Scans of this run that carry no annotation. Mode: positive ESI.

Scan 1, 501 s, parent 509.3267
mz:306.905 ab:100
mz:497.237 ab:98
mz:203.903 ab:95
mz:289.925 ab:91
mz:505.814 ab:89
mz:434.247 ab:88
mz:494.378 ab:88
mz:489.303 ab:86
mz:506.354 ab:86
mz:277.173 ab:84
mz:158.960 ab:82
mz:404.332 ab:80
mz:448.300 ab:80
mz:117.994 ab:79
mz:390.905 ab:79
mz:226.951 ab:75
mz:327.906 ab:75
mz:350.065 ab:75
mz:371.156 ab:75
mz:483.304 ab:73
mz:311.857 ab:71
mz:373.144 ab:71
mz:356.930 ab:68
mz:365.808 ab:68
mz:507.130 ab:68
mz:507.615 ab:68
mz:438.404 ab:66
mz:398.822 ab:64
mz:424.894 ab:64
mz:443.058 ab:64
mz:467.804 ab:64
mz:469.161 ab:64
mz:507.251 ab:64
mz:177.116 ab:62
mz:297.139 ab:62
mz:445.473 ab:62

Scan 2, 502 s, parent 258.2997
mz:256.300 ab:100
mz:175.072 ab:49
mz:202.988 ab:41
mz:142.969 ab:39
mz:248.946 ab:38
mz:212.093 ab:37
mz:233.058 ab:37
mz:217.954 ab:36
mz:171.012 ab:36
mz:242.149 ab:36
mz:122.053 ab:33
mz:140.918 ab:33
mz:241.273 ab:33
mz:119.084 ab:31
mz:183.209 ab:31
mz:241.140 ab:30
mz:233.894 ab:30
mz:158.963 ab:28
mz:129.063 ab:27
mz:151.109 ab:27
mz:89.017 ab:27
mz:118.115 ab:27
mz:256.264 ab:20

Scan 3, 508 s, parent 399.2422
mz:324.116 ab:100
mz:339.861 ab:82
mz:397.296 ab:76
mz:289.291 ab:74
mz:287.315 ab:72
mz:380.793 ab:72
mz:147.963 ab:68
mz:156.133 ab:66
mz:357.152 ab:66
mz:296.292 ab:64
mz:296.696 ab:63
mz:105.858 ab:58
mz:289.931 ab:58
mz:214.995 ab:57
mz:145.096 ab:55
mz:195.913 ab:55
mz:346.237 ab:55
mz:146.979 ab:54
mz:374.221 ab:54
mz:172.117 ab:53
mz:226.947 ab:53
mz:286.941 ab:53
mz:360.280 ab:53
mz:243.075 ab:50
mz:263.097 ab:50
mz:357.705 ab:50
mz:260.795 ab:49
mz:325.234 ab:46

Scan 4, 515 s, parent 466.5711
mz:459.082 ab:100
mz:262.921 ab:98
mz:383.157 ab:95
mz:226.956 ab:83
mz:351.869 ab:83
mz:393.025 ab:78
mz:242.282 ab:77
mz:446.456 ab:77
mz:463.288 ab:77
mz:229.249 ab:75
mz:239.161 ab:75
mz:357.142 ab:75
mz:361.713 ab:75
mz:307.877 ab:72
mz:270.318 ab:70
mz:156.138 ab:68
mz:212.099 ab:68
mz:290.898 ab:68
mz:399.819 ab:67
mz:463.233 ab:67
mz:362.785 ab:65
mz:463.369 ab:65
mz:464.225 ab:65
mz:243.942 ab:63
mz:187.080 ab:62
mz:393.865 ab:62
mz:283.942 ab:60
mz:330.904 ab:60
mz:258.909 ab:58
mz:360.125 ab:58
mz:398.809 ab:58
mz:422.023 ab:58
mz:449.227 ab:58
mz:458.562 ab:58
mz:460.100 ab:58

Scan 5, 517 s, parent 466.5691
mz:242.285 ab:100
mz:301.200 ab:98
mz:366.890 ab:91
mz:175.960 ab:88
mz:465.045 ab:88
mz:419.171 ab:86
mz:440.264 ab:86
mz:301.117 ab:81
mz:401.181 ab:81
mz:279.148 ab:79
mz:371.160 ab:79
mz:464.235 ab:79
mz:153.087 ab:77
mz:388.329 ab:77
mz:400.831 ab:77
mz:464.346 ab:77
mz:464.891 ab:77
mz:399.227 ab:74
mz:209.119 ab:72
mz:261.287 ab:70
mz:135.055 ab:68
mz:426.228 ab:68
mz:358.240 ab:65
mz:438.312 ab:65
mz:452.426 ab:65
mz:463.451 ab:65
mz:442.199 ab:63
mz:399.199 ab:61
mz:447.833 ab:61
mz:226.949 ab:56
mz:214.248 ab:46

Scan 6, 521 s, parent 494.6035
mz:288.920 ab:100
mz:427.247 ab:41
mz:378.366 ab:36
mz:222.152 ab:35
mz:462.491 ab:33
mz:377.179 ab:33
mz:121.068 ab:32
mz:416.892 ab:31
mz:420.442 ab:31
mz:417.819 ab:30
mz:356.685 ab:29
mz:492.547 ab:28
mz:353.090 ab:27
mz:350.884 ab:25
mz:220.929 ab:24
mz:357.155 ab:24
mz:386.178 ab:24
mz:427.185 ab:24
mz:382.305 ab:23

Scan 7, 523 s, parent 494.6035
mz:288.921 ab:100
mz:466.230 ab:94
mz:283.034 ab:82
mz:247.128 ab:80
mz:220.931 ab:79
mz:408.669 ab:79
mz:441.969 ab:73
mz:270.308 ab:67
mz:186.900 ab:62
mz:226.956 ab:59
mz:431.176 ab:58
mz:451.816 ab:55

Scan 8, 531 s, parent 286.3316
mz:284.294 ab:100
mz:220.937 ab:4
mz:268.305 ab:4
mz:218.122 ab:3
mz:261.902 ab:3
mz:184.876 ab:3

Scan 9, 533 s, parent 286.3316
mz:284.294 ab:100
mz:268.297 ab:3

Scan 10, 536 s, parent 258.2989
mz:256.266 ab:100
mz:256.300 ab:59
mz:162.974 ab:50
mz:170.950 ab:41
mz:190.165 ab:41
mz:125.001 ab:41
mz:248.887 ab:41
mz:147.115 ab:37
mz:243.206 ab:37
mz:195.087 ab:36
mz:135.056 ab:34
mz:174.154 ab:31
mz:177.132 ab:30
mz:49.916 ab:29
mz:109.101 ab:29

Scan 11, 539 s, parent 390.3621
mz:277.134 ab:100
mz:234.211 ab:96
mz:371.333 ab:94
mz:262.154 ab:92
mz:368.280 ab:91
mz:152.984 ab:87
mz:308.679 ab:83
mz:236.115 ab:75
mz:277.164 ab:74
mz:326.978 ab:74
mz:388.271 ab:70
mz:167.031 ab:68
mz:287.839 ab:66
mz:387.875 ab:66

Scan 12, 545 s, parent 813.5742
mz:200.952 ab:100
mz:226.926 ab:91
mz:243.044 ab:80
mz:426.840 ab:73
mz:226.958 ab:69
mz:468.833 ab:67
mz:548.066 ab:67
mz:718.500 ab:67
mz:301.165 ab:64
mz:428.885 ab:63
mz:688.064 ab:63
mz:158.963 ab:61
mz:734.995 ab:61
mz:810.591 ab:61
mz:254.893 ab:59
mz:387.208 ab:57
mz:455.270 ab:57
mz:582.869 ab:57
mz:635.868 ab:56
mz:441.885 ab:54
mz:497.816 ab:54
mz:319.091 ab:53
mz:359.215 ab:53
mz:387.255 ab:53
mz:502.462 ab:53
mz:518.567 ab:53
mz:540.888 ab:53
mz:288.921 ab:51
mz:430.928 ab:51
mz:361.891 ab:50
mz:788.390 ab:50
mz:494.570 ab:47
mz:811.546 ab:36

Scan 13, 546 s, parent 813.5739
mz:226.955 ab:100
mz:809.499 ab:67
mz:252.871 ab:65
mz:301.141 ab:65
mz:227.958 ab:62
mz:300.155 ab:62
mz:805.592 ab:61
mz:191.218 ab:58
mz:384.734 ab:58
mz:431.267 ab:58
mz:242.961 ab:54
mz:563.477 ab:54
mz:594.326 ab:53
mz:809.562 ab:53
mz:206.834 ab:49
mz:685.640 ab:49
mz:811.533 ab:49
mz:261.107 ab:48
mz:123.876 ab:46
mz:317.164 ab:46
mz:404.229 ab:46
mz:232.087 ab:44
mz:387.202 ab:42
mz:404.915 ab:34

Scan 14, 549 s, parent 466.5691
mz:242.283 ab:100
mz:149.096 ab:57
mz:412.040 ab:55
mz:174.044 ab:54
mz:271.311 ab:51
mz:423.804 ab:51
mz:416.727 ab:50
mz:213.176 ab:49
mz:214.257 ab:48
mz:333.247 ab:48
mz:375.844 ab:48
mz:273.068 ab:47
mz:389.715 ab:46
mz:445.290 ab:46
mz:139.044 ab:45
mz:401.178 ab:45
mz:423.039 ab:45
mz:460.210 ab:45
mz:463.327 ab:45
mz:192.939 ab:43
mz:252.887 ab:43
mz:353.874 ab:43
mz:356.909 ab:41
mz:454.788 ab:41
mz:276.862 ab:40
mz:158.966 ab:39
mz:376.103 ab:39
mz:264.925 ab:38
mz:385.238 ab:37
mz:463.511 ab:37
mz:226.946 ab:34

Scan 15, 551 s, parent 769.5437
mz:226.948 ab:100
mz:634.877 ab:38
mz:498.900 ab:29
mz:362.922 ab:29
mz:520.568 ab:26
mz:288.931 ab:25
mz:360.224 ab:25
mz:313.222 ab:23
mz:431.273 ab:23
mz:198.089 ab:22
mz:162.099 ab:22
mz:331.187 ab:22
mz:315.137 ab:21
mz:430.918 ab:20
mz:431.925 ab:20
mz:636.121 ab:20
mz:524.635 ab:19
mz:752.514 ab:19
mz:568.884 ab:19
mz:766.366 ab:19
mz:299.149 ab:18
mz:353.922 ab:18
mz:361.214 ab:18
mz:586.330 ab:18
mz:701.050 ab:18
mz:722.979 ab:18
mz:268.963 ab:17
mz:362.221 ab:17
mz:483.782 ab:17
mz:508.858 ab:17
mz:565.132 ab:17
mz:662.435 ab:17
mz:336.933 ab:17
mz:494.542 ab:17
mz:562.132 ab:17
mz:158.959 ab:16

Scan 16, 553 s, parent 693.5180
mz:691.455 ab:100
mz:288.916 ab:81
mz:354.281 ab:54
mz:385.240 ab:50
mz:421.917 ab:42
mz:226.959 ab:40
mz:255.141 ab:40
mz:428.132 ab:40
mz:226.243 ab:38
mz:519.528 ab:37
mz:424.902 ab:36
mz:691.796 ab:35
mz:199.056 ab:34
mz:200.955 ab:34
mz:287.156 ab:33
mz:420.891 ab:33
mz:492.883 ab:33
mz:494.740 ab:33
mz:622.825 ab:33
mz:311.291 ab:32
mz:437.142 ab:32
mz:691.346 ab:31
mz:560.882 ab:27

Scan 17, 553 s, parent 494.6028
mz:492.548 ab:100
mz:226.949 ab:67
mz:242.284 ab:60
mz:288.925 ab:44
mz:385.225 ab:40
mz:479.797 ab:37
mz:220.929 ab:36
mz:423.332 ab:35
mz:157.149 ab:35
mz:165.038 ab:32
mz:458.226 ab:32
mz:217.843 ab:30
mz:318.171 ab:29
mz:381.296 ab:29
mz:363.167 ab:27
mz:356.888 ab:27
mz:469.786 ab:26
mz:479.266 ab:26
mz:277.895 ab:26
mz:423.168 ab:26
mz:300.092 ab:25
mz:227.877 ab:25
mz:270.338 ab:25
mz:416.201 ab:25
mz:491.294 ab:23
mz:270.145 ab:23
mz:158.960 ab:22
mz:386.229 ab:22
mz:414.936 ab:22

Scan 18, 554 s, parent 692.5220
mz:385.231 ab:100
mz:327.229 ab:77
mz:220.938 ab:75
mz:424.892 ab:72
mz:226.945 ab:61
mz:366.905 ab:52
mz:257.227 ab:51
mz:669.020 ab:51
mz:685.675 ab:51
mz:689.469 ab:51
mz:381.302 ab:49
mz:420.885 ab:49
mz:541.906 ab:49
mz:688.455 ab:49
mz:689.432 ab:49
mz:612.371 ab:48
mz:443.283 ab:47
mz:655.807 ab:46
mz:673.408 ab:46
mz:490.875 ab:44
mz:288.919 ab:43

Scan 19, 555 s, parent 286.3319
mz:284.292 ab:100
mz:220.270 ab:46
mz:46.035 ab:37
mz:276.941 ab:36
mz:278.204 ab:36
mz:247.874 ab:35
mz:107.088 ab:31
mz:216.916 ab:31
mz:210.141 ab:28
mz:221.107 ab:28
mz:271.104 ab:26

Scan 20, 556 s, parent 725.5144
mz:226.952 ab:100
mz:722.489 ab:84
mz:723.373 ab:73
mz:481.268 ab:54
mz:424.885 ab:50
mz:262.943 ab:49
mz:337.134 ab:48
mz:227.955 ab:47
mz:252.883 ab:44
mz:663.725 ab:44
mz:711.435 ab:44
mz:404.208 ab:42
mz:158.960 ab:40
mz:319.237 ab:40
mz:507.139 ab:40
mz:187.093 ab:39
mz:359.254 ab:39
mz:637.114 ab:39
mz:299.149 ab:38
mz:424.783 ab:38
mz:659.467 ab:37
mz:369.146 ab:36
mz:615.818 ab:36
mz:188.105 ab:35
mz:272.177 ab:35
mz:365.336 ab:35
mz:408.790 ab:35
mz:357.137 ab:34
mz:556.850 ab:34
mz:317.927 ab:33
mz:342.246 ab:33
mz:343.211 ab:33
mz:546.991 ab:33
mz:684.338 ab:33
mz:685.430 ab:32
mz:524.815 ab:30

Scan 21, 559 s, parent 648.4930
mz:226.950 ab:100
mz:254.169 ab:98
mz:508.956 ab:95
mz:371.225 ab:83
mz:446.894 ab:83
mz:160.969 ab:81
mz:273.159 ab:78
mz:105.942 ab:72
mz:242.034 ab:69
mz:466.527 ab:69
mz:203.088 ab:66
mz:384.246 ab:64
mz:463.913 ab:63
mz:156.982 ab:61
mz:308.900 ab:61
mz:534.097 ab:61
mz:573.435 ab:59
mz:579.354 ab:59
mz:242.924 ab:56
mz:310.200 ab:56
mz:645.514 ab:56
mz:532.870 ab:55
mz:582.788 ab:55
mz:442.868 ab:42

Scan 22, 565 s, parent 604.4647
mz:226.954 ab:100
mz:286.149 ab:95
mz:581.213 ab:89
mz:128.954 ab:86
mz:336.924 ab:86
mz:303.202 ab:84
mz:493.116 ab:84
mz:244.175 ab:82
mz:396.876 ab:82
mz:200.947 ab:79
mz:266.169 ab:79
mz:242.923 ab:77
mz:362.917 ab:77
mz:430.916 ab:77
mz:472.956 ab:77
mz:167.092 ab:75
mz:255.134 ab:75
mz:294.940 ab:75
mz:529.837 ab:75
mz:243.103 ab:74
mz:253.169 ab:72
mz:565.324 ab:72
mz:100.867 ab:70
mz:225.160 ab:70
mz:282.170 ab:70
mz:602.234 ab:70
mz:297.155 ab:68
mz:174.940 ab:67
mz:196.124 ab:67
mz:288.920 ab:67
mz:333.184 ab:67
mz:466.251 ab:67
mz:602.387 ab:67
mz:158.965 ab:65
mz:571.315 ab:65
mz:337.250 ab:63

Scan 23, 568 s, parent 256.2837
mz:223.125 ab:100
mz:196.143 ab:96
mz:126.961 ab:95
mz:211.987 ab:93
mz:135.122 ab:89
mz:219.215 ab:88
mz:213.046 ab:82
mz:216.964 ab:77
mz:175.092 ab:75
mz:233.895 ab:75
mz:178.995 ab:73
mz:221.238 ab:73
mz:239.258 ab:73
mz:224.127 ab:70
mz:233.941 ab:70
mz:86.904 ab:68
mz:238.254 ab:61
mz:218.002 ab:59

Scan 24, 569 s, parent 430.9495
mz:226.952 ab:100
mz:218.103 ab:21
mz:227.951 ab:16
mz:429.254 ab:14
mz:158.964 ab:13
mz:220.097 ab:12
mz:362.932 ab:11
mz:252.878 ab:10
mz:86.987 ab:9
mz:294.936 ab:9
mz:219.103 ab:9
mz:231.031 ab:9
mz:384.286 ab:8
mz:422.977 ab:8
mz:429.427 ab:8
mz:173.115 ab:8
mz:159.969 ab:8
mz:363.195 ab:8
mz:228.953 ab:7
mz:278.212 ab:7
mz:429.318 ab:7
mz:191.145 ab:7
mz:243.142 ab:7
mz:205.185 ab:7
mz:320.862 ab:7
mz:362.172 ab:7
mz:221.105 ab:6
mz:428.224 ab:6
mz:255.858 ab:6
mz:388.851 ab:6
mz:429.203 ab:6
mz:311.298 ab:5

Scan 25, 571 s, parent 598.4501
mz:595.917 ab:100
mz:226.953 ab:86
mz:595.395 ab:70
mz:335.240 ab:47
mz:563.846 ab:42
mz:588.885 ab:41
mz:587.411 ab:39
mz:177.111 ab:38
mz:127.143 ab:35
mz:356.915 ab:35
mz:462.855 ab:35
mz:325.124 ab:34
mz:563.377 ab:34
mz:348.778 ab:33
mz:362.930 ab:33
mz:383.922 ab:33
mz:562.371 ab:33
mz:596.406 ab:33
mz:443.828 ab:32
mz:587.917 ab:32
mz:256.957 ab:31
mz:596.636 ab:31
mz:533.159 ab:30
mz:402.290 ab:30
mz:232.127 ab:29
mz:271.259 ab:29
mz:288.917 ab:29
mz:399.247 ab:29
mz:596.387 ab:29
mz:430.913 ab:28
mz:596.587 ab:28
mz:596.919 ab:24

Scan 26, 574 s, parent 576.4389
mz:574.406 ab:100
mz:573.355 ab:56
mz:226.946 ab:52
mz:573.905 ab:51
mz:573.399 ab:51
mz:565.391 ab:42
mz:102.068 ab:40
mz:232.128 ab:37
mz:507.138 ab:30
mz:430.918 ab:30
mz:439.158 ab:29
mz:461.721 ab:28
mz:475.457 ab:28
mz:220.936 ab:27
mz:493.757 ab:27
mz:506.229 ab:27
mz:545.850 ab:26
mz:558.559 ab:26
mz:252.135 ab:26
mz:574.922 ab:26
mz:374.895 ab:24
mz:480.241 ab:24
mz:573.852 ab:24
mz:265.169 ab:24
mz:427.329 ab:24
mz:472.909 ab:24
mz:571.010 ab:24
mz:172.043 ab:23
mz:371.158 ab:23
mz:397.222 ab:23
mz:436.880 ab:23
mz:500.817 ab:23
mz:507.779 ab:23
mz:540.854 ab:23
mz:442.865 ab:23
mz:199.100 ab:22

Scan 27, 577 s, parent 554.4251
mz:172.117 ab:100
mz:166.091 ab:92
mz:402.296 ab:65
mz:177.112 ab:61
mz:422.658 ab:60
mz:200.949 ab:59
mz:551.343 ab:59
mz:347.874 ab:55
mz:188.103 ab:54
mz:549.497 ab:54
mz:418.883 ab:53
mz:552.601 ab:52
mz:121.108 ab:51
mz:544.883 ab:50
mz:551.629 ab:50
mz:281.906 ab:48
mz:397.267 ab:48
mz:519.334 ab:48
mz:173.152 ab:47
mz:417.231 ab:47
mz:421.884 ab:47
mz:288.921 ab:46
mz:422.936 ab:46
mz:487.316 ab:46
mz:336.923 ab:45
mz:530.123 ab:43
mz:533.335 ab:43
mz:543.378 ab:43
mz:545.856 ab:43
mz:551.891 ab:43
mz:552.396 ab:43
mz:319.854 ab:42
mz:336.259 ab:42
mz:442.292 ab:42
mz:493.560 ab:42

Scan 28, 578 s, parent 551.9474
mz:278.907 ab:100
mz:137.136 ab:95
mz:226.951 ab:93
mz:527.195 ab:88
mz:200.944 ab:83
mz:271.211 ab:83
mz:300.229 ab:81
mz:542.381 ab:81
mz:543.885 ab:81
mz:548.836 ab:81
mz:283.279 ab:76
mz:313.882 ab:75
mz:482.269 ab:75
mz:538.984 ab:71
mz:227.216 ab:69
mz:329.254 ab:68
mz:492.553 ab:68
mz:288.918 ab:66
mz:377.208 ab:66
mz:549.297 ab:66
mz:219.092 ab:64
mz:498.901 ab:63
mz:264.930 ab:61
mz:425.785 ab:59
mz:489.136 ab:59

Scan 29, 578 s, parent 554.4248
mz:551.893 ab:100
mz:133.089 ab:57
mz:543.381 ab:49
mz:551.639 ab:45
mz:518.364 ab:43
mz:214.155 ab:39
mz:551.960 ab:37
mz:289.243 ab:34
mz:158.963 ab:33
mz:242.096 ab:33
mz:348.921 ab:33
mz:362.942 ab:33
mz:401.941 ab:31
mz:511.375 ab:31
mz:144.075 ab:30
mz:185.133 ab:30
mz:244.844 ab:30
mz:331.837 ab:30
mz:132.985 ab:29
mz:331.170 ab:29
mz:356.902 ab:29
mz:546.183 ab:29
mz:254.153 ab:29
mz:263.129 ab:28
mz:552.387 ab:27
mz:542.876 ab:26
mz:201.865 ab:26
mz:230.174 ab:26
mz:288.929 ab:26
mz:486.868 ab:26
mz:532.330 ab:26
mz:340.829 ab:25
mz:434.917 ab:25
mz:417.249 ab:24
mz:473.227 ab:24
mz:551.602 ab:24

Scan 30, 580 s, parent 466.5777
mz:242.283 ab:100
mz:398.192 ab:56
mz:447.098 ab:51
mz:380.781 ab:50
mz:101.060 ab:49
mz:358.838 ab:46
mz:226.948 ab:45
mz:463.380 ab:45
mz:380.862 ab:44
mz:383.145 ab:44
mz:135.052 ab:43
mz:288.919 ab:43
mz:403.131 ab:40
mz:327.009 ab:39
mz:411.852 ab:39
mz:237.241 ab:37
mz:328.894 ab:37
mz:393.856 ab:37
mz:399.293 ab:37
mz:214.249 ab:36
mz:464.497 ab:26

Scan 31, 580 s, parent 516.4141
mz:404.233 ab:100
mz:382.848 ab:81
mz:513.340 ab:73
mz:247.873 ab:58
mz:310.203 ab:58
mz:510.382 ab:58
mz:514.525 ab:57
mz:135.061 ab:56
mz:180.100 ab:53
mz:308.230 ab:52
mz:393.264 ab:49
mz:325.701 ab:48
mz:460.668 ab:48
mz:292.863 ab:46
mz:395.228 ab:46
mz:381.189 ab:44
mz:503.121 ab:44
mz:475.451 ab:42
mz:314.847 ab:40
mz:317.217 ab:40
mz:226.946 ab:37

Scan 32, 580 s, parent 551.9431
mz:330.237 ab:100
mz:481.252 ab:98
mz:290.189 ab:95
mz:390.338 ab:93
mz:543.888 ab:87
mz:195.067 ab:84
mz:543.382 ab:84
mz:206.952 ab:82
mz:226.947 ab:82
mz:352.912 ab:82
mz:271.284 ab:76
mz:298.319 ab:75
mz:481.300 ab:69
mz:524.463 ab:69
mz:147.990 ab:64
mz:417.862 ab:64

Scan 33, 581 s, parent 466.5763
mz:422.787 ab:100
mz:242.286 ab:98
mz:404.367 ab:91
mz:385.256 ab:89
mz:399.193 ab:87
mz:143.851 ab:85
mz:252.134 ab:81
mz:282.104 ab:80
mz:243.290 ab:76
mz:432.398 ab:74
mz:458.343 ab:74
mz:402.257 ab:72
mz:463.860 ab:72
mz:464.267 ab:72
mz:184.890 ab:68
mz:300.806 ab:68
mz:424.154 ab:68
mz:438.011 ab:68
mz:213.018 ab:67
mz:214.260 ab:67
mz:216.890 ab:67
mz:270.334 ab:67
mz:363.243 ab:67
mz:228.951 ab:65
mz:269.736 ab:65
mz:332.821 ab:65
mz:444.989 ab:65
mz:423.159 ab:57
mz:357.143 ab:48

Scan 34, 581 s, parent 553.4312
mz:550.737 ab:100
mz:551.351 ab:99
mz:551.645 ab:96
mz:115.110 ab:95
mz:133.087 ab:81
mz:551.909 ab:73
mz:320.179 ab:72
mz:452.467 ab:72
mz:214.155 ab:69
mz:551.844 ab:64
mz:158.968 ab:62
mz:191.939 ab:62
mz:296.346 ab:62
mz:485.352 ab:61
mz:449.825 ab:59
mz:475.464 ab:59
mz:361.349 ab:55
mz:550.695 ab:55
mz:359.132 ab:54
mz:464.516 ab:54
mz:550.626 ab:54
mz:510.823 ab:53
mz:360.321 ab:51
mz:367.198 ab:51
mz:420.254 ab:51
mz:549.006 ab:51
mz:199.166 ab:50
mz:340.877 ab:50
mz:525.307 ab:50
mz:288.933 ab:49
mz:344.184 ab:49
mz:518.379 ab:49
mz:282.217 ab:47
mz:542.905 ab:42

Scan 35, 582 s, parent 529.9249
mz:226.948 ab:100
mz:521.892 ab:78
mz:90.979 ab:67
mz:467.768 ab:66
mz:527.452 ab:66
mz:317.022 ab:64
mz:526.832 ab:64
mz:528.248 ab:64
mz:336.337 ab:63
mz:220.932 ab:61
mz:286.846 ab:58
mz:158.963 ab:57
mz:521.857 ab:57
mz:528.382 ab:57
mz:430.918 ab:53
mz:494.207 ab:53
mz:528.330 ab:51
mz:258.896 ab:47
mz:396.226 ab:47
mz:512.484 ab:47
mz:386.194 ab:46
mz:527.605 ab:45
mz:527.383 ab:38

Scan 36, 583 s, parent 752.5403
mz:537.334 ab:100
mz:564.359 ab:97
mz:563.354 ab:69
mz:538.345 ab:58
mz:397.272 ab:50
mz:216.143 ab:47
mz:709.366 ab:46
mz:413.004 ab:42
mz:218.140 ab:39
mz:283.704 ab:39
mz:606.283 ab:38
mz:300.899 ab:37
mz:441.295 ab:37
mz:288.923 ab:36
mz:430.927 ab:36
mz:650.856 ab:36
mz:301.141 ab:35
mz:330.903 ab:35
mz:749.514 ab:35
mz:706.504 ab:34
mz:694.454 ab:33
mz:711.367 ab:33
mz:371.159 ab:32
mz:420.890 ab:31
mz:452.484 ab:31
mz:387.250 ab:30
mz:200.950 ab:29
mz:259.059 ab:29
mz:329.844 ab:29
mz:693.335 ab:29
mz:389.175 ab:28
mz:616.798 ab:28
mz:709.501 ab:27
mz:710.366 ab:26
mz:362.929 ab:23
mz:748.529 ab:22

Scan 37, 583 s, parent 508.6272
mz:506.561 ab:100
mz:188.099 ab:85
mz:254.147 ab:80
mz:226.956 ab:76
mz:373.214 ab:73
mz:439.148 ab:70
mz:499.357 ab:70
mz:397.229 ab:68
mz:135.001 ab:66
mz:505.798 ab:63
mz:251.105 ab:59
mz:224.162 ab:58
mz:283.329 ab:58
mz:227.007 ab:56
mz:271.304 ab:56
mz:394.908 ab:56
mz:414.263 ab:56
mz:413.259 ab:55
mz:63.044 ab:54
mz:466.785 ab:54
mz:329.246 ab:52
mz:371.148 ab:52
mz:374.890 ab:52
mz:354.662 ab:49

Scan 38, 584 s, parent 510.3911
mz:508.580 ab:100
mz:499.842 ab:7
mz:316.799 ab:7
mz:499.348 ab:7
mz:507.868 ab:7
mz:256.303 ab:6
mz:414.271 ab:6
mz:448.236 ab:6
mz:114.058 ab:6
mz:355.154 ab:6
mz:238.901 ab:6
mz:398.245 ab:6
mz:439.157 ab:6
mz:144.078 ab:6
mz:306.892 ab:6
mz:508.329 ab:6
mz:507.124 ab:5
mz:329.244 ab:5
mz:447.377 ab:5
mz:508.021 ab:5
mz:508.214 ab:5
mz:375.920 ab:5
mz:415.260 ab:5
mz:507.514 ab:5
mz:226.951 ab:5
mz:374.159 ab:5
mz:503.019 ab:5
mz:182.818 ab:5
mz:449.298 ab:5
mz:471.201 ab:5
mz:151.872 ab:5
mz:269.237 ab:5
mz:467.149 ab:5
mz:503.444 ab:5
mz:453.779 ab:4

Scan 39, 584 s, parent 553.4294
mz:200.953 ab:100
mz:429.280 ab:96
mz:527.110 ab:91
mz:551.908 ab:91
mz:551.807 ab:89
mz:310.312 ab:85
mz:422.329 ab:83
mz:307.856 ab:79
mz:514.983 ab:79
mz:543.880 ab:79
mz:550.895 ab:79
mz:508.142 ab:77
mz:551.325 ab:77
mz:531.716 ab:75
mz:417.212 ab:74
mz:226.950 ab:70
mz:265.057 ab:68
mz:474.459 ab:68
mz:506.569 ab:68
mz:329.248 ab:66
mz:550.588 ab:66
mz:551.403 ab:57
mz:550.320 ab:55
mz:550.626 ab:47

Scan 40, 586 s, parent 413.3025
mz:411.486 ab:100
mz:371.158 ab:83
mz:410.472 ab:54
mz:411.308 ab:45
mz:396.999 ab:35
mz:134.096 ab:32
mz:411.259 ab:30
mz:286.301 ab:29
mz:341.231 ab:29
mz:396.412 ab:27
mz:256.972 ab:25

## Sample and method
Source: Cyanobacteria
Mass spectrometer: maXis
Preparation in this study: Cyanobacterial extracts fractionated in 96-well plates, analyzed by LC-ESI-qToF MS/MS on a maXis instrument.
Method: LC-ESI-qToF MS/MS, maXis
Study: Cyanobacteria
